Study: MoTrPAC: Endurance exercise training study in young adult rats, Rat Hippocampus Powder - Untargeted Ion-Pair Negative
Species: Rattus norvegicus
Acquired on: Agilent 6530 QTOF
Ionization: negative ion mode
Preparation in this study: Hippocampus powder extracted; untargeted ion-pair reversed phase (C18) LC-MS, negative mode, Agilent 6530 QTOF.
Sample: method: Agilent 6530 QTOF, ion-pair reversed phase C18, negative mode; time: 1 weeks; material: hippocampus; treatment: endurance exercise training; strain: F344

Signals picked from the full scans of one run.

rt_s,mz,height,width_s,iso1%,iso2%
903,496.313,4.5e3,16,32,-
903,578.346,3.6e3,7,50,-
903,362.237,3.3e3,8,-,-
903,849.201,2.5e3,5,28,-
903,571.855,2.1e3,16,-,-
903,882.533,2.1e3,6,47,-
903,1019.156,1.7e3,6,-,-
903,1019.020,1.5e3,9,-,-
903,592.298,1.2e3,5,-,-
903,316.922,1.2e3,7,-,-
903,349.205,1.2e3,5,-,-
903,378.242,1.1e3,12,-,-
904,764.223,3.4e3,6,-,-
904,741.809,3.0e3,17,-,-
904,337.205,2.8e3,5,-,-
904,679.109,2.3e3,12,35,-
904,849.064,2.2e3,10,38,-
904,764.088,2.0e3,12,-,-
904,679.305,2.0e3,5,-,-
904,934.043,2.0e3,10,-,-
904,421.204,1.8e3,8,-,-
904,472.003,1.8e3,12,-,-
904,653.233,1.7e3,9,-,-
904,671.352,1.7e3,7,-,-
904,852.235,1.6e3,6,-,-
904,1104.136,1.3e3,4,-,-
904,727.376,1.3e3,12,-,-
904,967.510,1.1e3,5,-,-
904,422.202,1.0e3,4,-,-
904,823.181,9.5e2,6,-,-
905,405.261,4.1e3,5,19,-
905,494.297,3.5e3,41,35,-
905,996.742,3.4e3,15,-,-
905,594.133,2.6e3,8,-,-
905,975.496,2.0e3,5,-,-
905,667.625,1.9e3,32,-,-
905,767.259,1.8e3,5,-,-
905,486.876,1.7e3,16,-,-
905,647.318,1.6e3,10,-,-
905,396.146,1.5e3,16,-,-
905,823.613,1.4e3,22,-,-
905,681.297,1.4e3,4,-,-
905,1104.002,1.3e3,12,-,-
905,112.986,1.3e3,5,-,-
905,937.216,1.2e3,4,-,-
905,799.431,9.6e2,7,-,-
905,868.062,9.6e2,13,-,-
906,342.265,4.3e3,5,-,-
906,526.295,4.0e3,13,-,-
906,389.309,3.0e3,38,-,-
906,1081.718,2.5e3,16,-,-
906,307.195,2.1e3,5,-,-
906,611.273,1.4e3,6,-,-
906,402.296,1.3e3,18,-,-
906,565.276,1.2e3,5,-,-
907,826.786,3.1e3,17,-,-
907,911.765,2.8e3,16,-,-
907,475.327,1.6e3,12,-,-
907,711.384,1.3e3,8,-,-
907,477.953,1.0e3,12,-,-
908,898.233,3.3e3,7,-,-
908,556.351,3.2e3,10,-,-
908,1137.629,3.1e3,6,60,-
908,607.262,3.1e3,8,-,-
908,573.419,2.8e3,9,-,-
908,834.531,2.5e3,8,-,-
908,1004.618,1.8e3,7,-,-
908,631.337,1.6e3,12,-,-
908,568.315,1.4e3,5,-,-
908,708.406,1.3e3,12,-,-
910,618.298,1.0e3,12,-,-
911,1166.697,2.5e3,16,-,-
911,381.232,2.2e3,6,-,-
911,130.945,1.9e3,14,-,-
911,741.395,1.6e3,8,-,-
911,744.408,1.0e3,12,-,-
911,574.424,1.0e3,8,-,-
911,471.263,9.8e2,26,-,-
912,656.831,2.8e3,16,-,-
912,316.921,1.1e3,6,-,-
913,570.330,2.6e3,13,39,-
913,886.212,2.3e3,5,38,-
913,297.153,2.1e3,20,-,-
913,568.329,1.8e3,11,-,-
913,527.297,1.7e3,11,-,-
913,425.258,1.7e3,4,-,-
913,607.337,1.2e3,8,-,-
913,903.180,1.1e3,4,-,-
913,668.629,1.0e3,32,-,-
914,924.371,3.4e3,6,49,-
914,716.257,3.4e3,6,-,-
914,481.330,3.3e3,6,-,-
914,527.337,2.8e3,7,-,-
914,670.394,2.7e3,9,35,-
914,1178.180,2.5e3,5,-,-
914,801.234,2.2e3,6,41,-
914,648.251,2.1e3,6,-,-
914,461.319,2.0e3,7,-,-
914,469.286,1.9e3,9,-,-
914,458.351,1.8e3,10,46,-
